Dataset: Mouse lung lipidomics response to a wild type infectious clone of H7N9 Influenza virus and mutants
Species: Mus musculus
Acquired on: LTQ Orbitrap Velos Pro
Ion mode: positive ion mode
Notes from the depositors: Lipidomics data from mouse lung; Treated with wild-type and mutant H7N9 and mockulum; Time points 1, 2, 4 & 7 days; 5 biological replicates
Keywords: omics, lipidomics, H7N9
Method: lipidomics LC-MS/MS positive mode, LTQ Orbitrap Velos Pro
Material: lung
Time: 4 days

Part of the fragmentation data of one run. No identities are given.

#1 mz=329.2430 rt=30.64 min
    174.939   6
    177.040   4
    181.095   4
    250.961   49
    252.977   100
    255.128   13
    268.232   12
    269.154   5
    284.135   10
    311.117   35
    312.202   6

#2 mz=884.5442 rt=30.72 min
    184.073   42
    465.234   4
    513.233   12
    648.327   9
    663.355   5
    666.336   8
    797.505   100

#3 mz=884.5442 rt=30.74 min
    648.418   9
    649.484   4
    666.481   11
    699.582   25
    797.569   100
    798.622   8
    827.715   5
    828.487   4
    838.651   8
    848.739   7
    854.651   7
    866.554   36

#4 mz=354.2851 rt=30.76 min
    103.016   100
    175.015   68
    266.952   13
    336.183   9
    337.186   36

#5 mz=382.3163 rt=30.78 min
    103.022   100
    119.096   4
    175.102   60
    322.222   8
    323.256   15
    327.098   4
    337.118   37
    341.277   8
    364.209   35
    365.284   13

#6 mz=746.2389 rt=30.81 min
    184.053   49
    237.073   15
    311.113   10
    355.138   28
    371.076   24
    561.493   12
    603.712   7
    605.548   100
    647.533   6
    683.348   13
    686.537   9
    727.889   19
    728.578   55
    729.694   10

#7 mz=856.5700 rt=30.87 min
    183.993   8
    671.528   14
    769.505   44
    820.592   8
    838.583   100

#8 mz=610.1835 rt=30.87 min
    149.045   18
    221.084   30
    239.095   14
    266.999   7
    281.051   15
    285.010   39
    299.062   19
    344.977   7
    355.070   100
    400.985   15
    415.037   9
    418.996   8

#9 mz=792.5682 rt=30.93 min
    605.625   12
    606.620   18
    607.585   100
    651.551   11
    774.521   15

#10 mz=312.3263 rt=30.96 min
    181.137   6
    183.060   15
    252.215   20
    253.137   8
    254.288   10
    255.110   6
    256.180   10
    267.100   39
    270.104   12
    276.300   21
    277.261   7
    284.218   6
    294.215   100
    295.213   32

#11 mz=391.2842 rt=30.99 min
    113.092   38
    148.966   99
    166.997   21
    233.137   6
    260.974   24
    279.143   100
    373.290   5

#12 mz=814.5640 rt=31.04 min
    628.701   5
    629.561   100
    655.512   12
    673.522   29
    714.489   9
    771.456   6
    796.507   15

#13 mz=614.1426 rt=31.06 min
    357.028   10
    358.020   4
    359.120   5
    505.048   6
    579.073   100
    597.058   74

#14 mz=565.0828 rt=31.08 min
    341.093   5
    342.127   7
    371.054   100
    403.037   6
    467.327   6
    476.102   12
    477.057   29
    489.025   4
    502.407   4
    505.324   8
    521.229   5
    546.617   17
    547.419   34
    548.851   13

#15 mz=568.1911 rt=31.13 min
    371.057   30
    505.412   7
    519.119   100
    523.476   11
    550.186   6

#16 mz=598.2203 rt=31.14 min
    371.081   14
    372.087   10
    373.060   32
    505.116   6
    520.441   13
    521.165   100

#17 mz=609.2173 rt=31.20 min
    195.101   17
    267.210   27
    468.471   34
    504.297   18
    511.544   17
    545.470   28
    549.375   25
    551.361   40
    563.763   32
    564.572   31
    573.290   19
    579.098   14
    590.472   15
    591.505   100

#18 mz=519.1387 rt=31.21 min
    147.066   7
    149.045   68
    167.056   14
    221.085   12
    223.064   6
    225.043   5
    239.094   5
    281.051   84
    299.062   100
    326.966   9
    341.018   10
    344.976   37
    359.028   16
    415.037   24

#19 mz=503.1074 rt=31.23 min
    147.066   9
    149.045   100
    167.055   20
    221.084   21
    239.095   9
    281.051   61
    299.062   77
    326.966   13
    341.018   13
    344.976   46
    359.029   19
    415.037   40

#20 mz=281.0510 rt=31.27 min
    113.092   5
    179.068   5
    207.165   5
    221.077   30
    223.179   6
    235.158   6
    245.164   25
    263.083   100
    264.167   4

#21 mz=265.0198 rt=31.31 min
    81.034   7
    123.049   5
    137.024   10
    149.184   5
    151.178   6
    177.105   5
    207.002   9
    219.191   15
    222.971   9
    229.218   9
    237.103   5
    246.151   5
    247.150   100
    248.118   15

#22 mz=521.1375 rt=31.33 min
    281.048   24
    282.031   12
    283.035   27
    505.078   100
    505.872   5

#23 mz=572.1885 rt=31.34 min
    373.223   10
    374.180   7
    375.122   14
    523.095   100
    554.513   7

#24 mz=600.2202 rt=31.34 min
    372.074   4
    373.049   19
    374.009   11
    375.064   19
    507.112   7
    522.147   11
    523.119   100

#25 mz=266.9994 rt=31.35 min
    98.984   1
    123.080   1
    250.968   5
    253.955   1
    266.999   100

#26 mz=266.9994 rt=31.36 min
    151.133   5
    168.936   17
    183.170   5
    193.111   7
    195.103   5
    203.187   5
    204.138   5
    207.232   4
    209.110   11
    211.110   17
    225.173   12
    231.107   24
    239.172   6
    249.116   100

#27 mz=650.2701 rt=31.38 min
    183.920   29
    299.257   70
    371.167   30
    465.432   50
    477.192   23
    509.475   38
    519.146   68
    539.183   20
    555.172   24
    573.464   33
    590.468   24
    605.575   89
    631.540   22
    632.504   100

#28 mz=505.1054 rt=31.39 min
    149.045   100
    150.044   13
    151.042   28
    167.055   21
    281.051   37
    282.051   13
    283.048   36
    299.062   41
    300.062   20
    301.059   48
    344.976   14
    346.974   34
    361.026   12
    417.035   43

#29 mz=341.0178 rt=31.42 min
    97.068   8
    209.041   10
    253.173   9
    267.146   14
    279.018   7
    281.263   32
    285.276   34
    295.179   18
    296.129   13
    299.166   11
    322.300   27
    323.236   63
    324.888   100
    325.965   47

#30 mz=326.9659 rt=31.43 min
    98.984   8
    174.992   1
    296.917   1
    311.941   2
    326.965   100

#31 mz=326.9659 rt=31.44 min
    174.974   11
    250.928   100
    309.249   13
    326.965   37

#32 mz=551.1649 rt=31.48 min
    221.008   18
    239.239   35
    463.002   23
    477.342   16
    487.361   18
    491.317   30
    493.337   24
    495.294   24
    506.405   17
    515.448   17
    519.359   20
    532.516   60
    533.436   100
    534.285   21

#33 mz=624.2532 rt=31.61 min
    184.049   8
    300.149   8
    341.342   8
    356.167   21
    431.081   17
    439.307   100
    459.159   13
    483.388   47
    519.098   21
    543.504   9
    561.559   23
    579.539   24
    606.288   98
    607.348   14

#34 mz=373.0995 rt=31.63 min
    105.034   9
    268.996   14
    270.975   4
    285.010   26
    286.010   15
    287.007   100
    301.058   6
    357.068   70

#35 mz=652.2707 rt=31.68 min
    184.040   10
    341.370   37
    342.277   14
    467.372   87
    511.385   38
    521.136   10
    589.523   25
    592.403   8
    594.480   15
    607.181   33
    607.810   16
    633.417   13
    634.378   100
    635.370   12

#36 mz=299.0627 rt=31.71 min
    90.092   39
    97.121   40
    109.102   80
    111.045   46
    112.136   45
    139.905   38
    151.024   84
    209.147   38
    217.107   41
    239.177   41
    268.263   47
    280.262   100

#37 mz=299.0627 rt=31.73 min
    171.042   7
    199.003   22
    211.157   18
    239.145   27
    240.200   9
    241.026   8
    253.221   10
    254.198   10
    263.102   22
    267.091   8
    280.329   13
    281.241   100
    282.245   27
    283.029   85

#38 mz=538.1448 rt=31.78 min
    281.032   6
    283.034   9
    505.132   30
    520.507   13
    521.171   100

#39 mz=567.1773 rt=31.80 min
    184.134   9
    280.996   17
    282.123   10
    298.158   11
    299.019   11
    300.097   12
    503.445   11
    507.334   13
    509.293   11
    521.283   24
    522.098   100
    548.448   43
    549.375   60
    550.418   9

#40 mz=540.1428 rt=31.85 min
    283.042   5
    299.148   5
    477.385   14
    495.356   17
    505.392   4
    507.163   18
    521.576   17
    522.487   43
    523.183   100

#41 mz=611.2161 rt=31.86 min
    149.045   16
    221.084   22
    222.084   15
    239.092   12
    281.053   10
    285.010   20
    286.008   12
    299.062   15
    355.070   52
    356.071   100
    400.989   8
    401.990   8
    416.035   9
    519.427   7

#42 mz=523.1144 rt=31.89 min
    222.966   27
    224.992   20
    280.990   61
    281.964   30
    282.972   100
    297.079   21
    299.011   38
    300.996   29
    459.370   15
    477.444   18
    504.392   30
    505.213   88
    506.188   17
    507.093   93

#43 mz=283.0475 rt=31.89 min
    252.998   1
    266.019   1
    267.016   2
    283.049   100

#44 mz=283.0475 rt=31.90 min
    123.040   5
    153.051   9
    185.221   6
    223.074   9
    226.991   11
    237.177   7
    247.212   20
    265.192   100
    266.994   67

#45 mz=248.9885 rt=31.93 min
    151.025   12
    161.060   31
    174.091   10
    175.093   7
    176.088   19
    177.199   7
    185.134   8
    203.258   19
    205.056   29
    207.120   24
    208.076   66
    221.217   20
    231.203   100
    232.116   11

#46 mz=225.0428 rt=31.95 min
    165.108   5
    179.109   7
    183.048   12
    189.117   5
    207.119   39
    209.004   100

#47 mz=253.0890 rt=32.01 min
    151.140   5
    169.008   10
    177.154   7
    179.067   6
    181.104   4
    193.072   20
    195.065   53
    197.161   10
    207.228   16
    210.220   7
    211.044   76
    217.278   20
    235.200   100

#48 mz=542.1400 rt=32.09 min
    391.178   6
    410.309   10
    460.813   6
    461.419   9
    478.858   11
    479.508   22
    482.419   10
    485.289   6
    495.291   20
    497.343   23
    507.436   37
    523.607   23
    524.362   49
    525.251   100

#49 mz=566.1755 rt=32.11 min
    223.047   18
    281.075   23
    297.303   13
    299.109   19
    489.071   5
    503.191   11
    516.002   4
    517.133   4
    519.230   4
    520.485   21
    521.181   100
    548.450   17

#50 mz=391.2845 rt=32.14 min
    113.052   31
    148.945   95
    166.918   19
    247.125   4
    261.020   25
    275.053   6
    279.084   100
    373.194   5

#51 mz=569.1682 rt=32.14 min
    371.082   14
    372.126   23
    439.281   8
    477.542   5
    493.860   8
    505.451   6
    506.425   10
    509.310   7
    519.525   7
    520.195   100
    523.294   19
    524.139   57
    551.518   14
    559.964   6

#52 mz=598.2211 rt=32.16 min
    371.095   12
    372.092   10
    373.105   29
    505.105   8
    520.187   10
    521.158   100
    535.382   7
    542.172   4
    553.354   4
    580.542   8
    581.616   4

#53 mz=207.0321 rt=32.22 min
    125.071   73
    164.930   6
    191.001   3
    192.980   4
    207.033   100

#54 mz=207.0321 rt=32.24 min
    113.080   12
    125.047   46
    133.095   28
    151.097   42
    161.129   9
    165.096   34
    166.013   19
    174.100   9
    179.115   15
    189.132   100
    190.146   14
    192.921   62
    194.045   9
    203.993   49

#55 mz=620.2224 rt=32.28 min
    398.297   12
    420.299   82
    427.238   18
    555.318   17
    557.207   20
    559.861   32
    560.566   13
    562.482   15
    576.498   13
    585.443   12
    601.592   26
    602.485   100
    603.406   87
    611.833   13

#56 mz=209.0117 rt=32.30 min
    139.027   4
    149.154   10
    151.116   7
    153.141   9
    167.099   15
    168.044   5
    191.090   84
    192.114   4
    192.969   100
    193.914   5
    195.062   7

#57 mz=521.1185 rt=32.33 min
    108.952   6
    112.888   6
    149.045   19
    223.063   100
    225.043   51
    281.052   65
    299.062   79
    333.314   7
    339.033   6
    415.037   7
    418.135   7
    418.985   7
    512.826   6

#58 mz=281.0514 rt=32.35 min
    105.029   6
    132.968   4
    135.032   6
    137.101   15
    221.198   100
    223.134   5
    245.302   23
    251.188   8
    262.164   6
    263.116   80
    263.906   11

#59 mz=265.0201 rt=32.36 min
    149.137   21
    151.105   10
    153.041   9
    163.113   7
    191.000   8
    205.121   18
    207.066   11
    209.226   7
    221.282   10
    223.045   10
    229.166   9
    246.205   14
    247.109   100
    247.903   17

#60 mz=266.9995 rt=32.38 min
    95.085   31
    98.984   100
    116.968   40
    123.081   61
    137.097   40
    147.118   37
    169.086   87
    249.180   42
    250.975   59
    251.991   33

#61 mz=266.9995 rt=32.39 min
    109.100   7
    123.090   8
    155.083   8
    169.081   7
    179.199   7
    207.210   7
    209.138   18
    210.195   8
    211.148   26
    221.234   6
    231.244   25
    239.203   16
    248.197   8
    249.181   100

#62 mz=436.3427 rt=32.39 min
    98.984   44
    100.112   100
    149.023   63
    167.001   6
    212.947   7
    251.044   7
    328.849   4
    363.281   5
    436.348   11

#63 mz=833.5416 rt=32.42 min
    149.045   8
    184.073   100
    185.077   11
    219.174   30
    221.084   11
    225.044   6
    281.051   10
    299.061   13
    341.305   8
    342.309   8
    355.069   23
    356.071   14
    683.451   10
    746.477   34

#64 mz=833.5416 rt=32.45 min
    184.042   7
    208.034   6
    355.085   26
    356.114   13
    627.553   11
    648.574   33
    649.548   30
    683.513   22
    736.671   6
    746.616   22
    747.562   100
    774.620   8
    783.582   13
    815.562   30

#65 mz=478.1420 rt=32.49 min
    100.112   47
    109.102   41
    115.074   38
    121.100   39
    141.104   31
    184.073   58
    237.081   100
    272.958   31
    300.290   40
    341.933   34
    345.980   35
    358.011   31
    360.835   41
    464.226   35

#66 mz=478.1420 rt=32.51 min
    237.047   100
    297.138   5
    341.325   4
    371.120   26
    397.196   4
    415.278   8
    429.104   17
    433.411   29
    459.470   14
    460.500   39
    461.145   32

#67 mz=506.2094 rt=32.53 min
    155.075   9
    281.056   11
    281.983   27
    283.072   40
    284.009   29
    341.242   100
    342.266   43
    371.061   38
    418.085   9
    461.258   59
    487.720   18
    488.393   15
    489.287   12
    490.041   79

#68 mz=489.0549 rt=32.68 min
    149.045   30
    167.056   5
    400.985   100
    418.995   54

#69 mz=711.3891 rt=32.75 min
    587.623   11
    613.503   4
    653.380   100
    693.395   13

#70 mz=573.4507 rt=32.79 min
    299.181   100
    317.262   5
    555.445   16
    556.447   4

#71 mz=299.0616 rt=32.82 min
    109.042   64
    111.039   13
    127.025   24
    173.163   14
    199.020   44
    239.102   30
    243.138   12
    253.204   18
    254.269   14
    257.205   41
    263.270   17
    281.150   100
    282.241   28
    283.025   44

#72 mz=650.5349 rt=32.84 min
    299.197   16
    317.182   16
    465.490   10
    509.453   8
    555.512   6
    573.396   59
    587.547   8
    590.481   5
    592.329   5
    605.423   100
    606.395   5
    618.615   6
    632.407   14
    633.588   5

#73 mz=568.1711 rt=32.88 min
    239.163   6
    299.055   5
    371.096   11
    463.238   6
    481.281   5
    505.483   100
    506.674   5
    519.141   30
    523.272   64
    550.485   11

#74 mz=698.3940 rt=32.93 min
    307.174   17
    449.514   17
    513.538   23
    531.336   17
    557.499   24
    574.714   27
    593.004   19
    600.557   61
    617.614   18
    635.499   19
    638.499   25
    640.449   22
    653.458   25
    680.533   100

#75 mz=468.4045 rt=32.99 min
    134.984   100
    391.238   46
    423.215   82
    450.380   5
    451.339   6

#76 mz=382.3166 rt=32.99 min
    100.113   4
    103.075   100
    382.313   11

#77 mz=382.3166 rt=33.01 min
    103.044   100
    175.147   45
    337.218   28
    346.354   8
    364.290   31
    365.345   9

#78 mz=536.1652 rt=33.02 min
    147.066   5
    149.045   52
    167.055   11
    221.084   12
    223.063   10
    239.095   5
    281.051   86
    299.062   100
    326.966   4
    341.018   11
    344.976   15
    359.028   16
    415.037   63
    503.107   9

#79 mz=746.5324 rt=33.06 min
    183.965   100
    605.635   10
    728.532   10
    729.595   5

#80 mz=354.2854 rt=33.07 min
    103.054   100
    175.014   70
    266.927   25
    309.183   4
    336.234   11
    337.186   32

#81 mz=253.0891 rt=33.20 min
    151.014   4
    169.044   4
    193.031   18
    194.992   49
    197.089   6
    207.092   8
    210.967   65
    217.212   18
    235.191   100
    236.295   5

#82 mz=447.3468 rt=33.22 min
    99.125   10
    141.089   50
    149.175   4
    289.079   100
    307.163   36
    343.144   5
    357.154   4
    391.157   11
    429.393   15
    431.093   68

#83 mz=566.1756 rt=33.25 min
    223.061   9
    281.079   17
    297.130   13
    299.044   23
    372.153   21
    392.320   11
    468.512   11
    478.177   10
    485.398   14
    503.333   26
    505.763   10
    521.167   100
    547.705   24
    548.587   26

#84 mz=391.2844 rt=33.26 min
    113.045   32
    148.930   98
    166.962   21
    261.022   23
    279.058   100
    373.219   8

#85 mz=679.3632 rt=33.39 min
    95.913   16
    109.892   19
    116.926   17
    184.073   100
    214.093   18
    270.231   15
    321.164   17
    333.971   16
    338.850   16
    367.246   31
    373.423   16
    423.276   23
    476.864   18
    601.630   15

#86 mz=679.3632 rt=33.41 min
    184.052   32
    423.238   16
    494.369   21
    580.544   17
    585.485   16
    606.401   39
    616.645   26
    619.339   34
    621.324   54
    623.384   25
    633.582   17
    660.651   36
    661.585   100
    662.505   47

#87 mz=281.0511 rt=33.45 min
    123.140   5
    127.119   4
    137.039   7
    203.027   5
    207.152   7
    221.090   31
    223.164   10
    225.211   6
    235.219   17
    237.238   6
    239.265   5
    245.264   20
    253.227   5
    263.200   100

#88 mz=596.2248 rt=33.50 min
    359.049   5
    371.119   20
    429.095   8
    431.096   68
    455.340   18
    489.213   7
    490.517   12
    491.161   64
    503.108   7
    519.119   100
    533.374   7
    551.460   12
    578.397   9
    579.362   7

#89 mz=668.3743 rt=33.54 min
    279.116   5
    280.118   5
    434.157   5
    435.160   5
    454.126   5
    455.129   5
    510.188   18
    511.191   27
    567.252   7
    622.313   11
    623.316   100

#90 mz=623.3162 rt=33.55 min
    147.117   5
    148.120   3
    239.047   2
    244.998   4
    295.110   2
    296.113   2
    321.029   2
    377.092   3
    378.095   4
    433.154   19
    434.158   31
    435.161   13
    566.250   1
    623.317   100

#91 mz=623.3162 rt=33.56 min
    296.106   5
    321.034   5
    351.181   5
    352.181   7
    377.126   10
    378.098   11
    433.201   61
    434.179   100
    435.158   25
    454.159   7
    510.240   15
    511.288   5
    566.300   18
    567.293   7
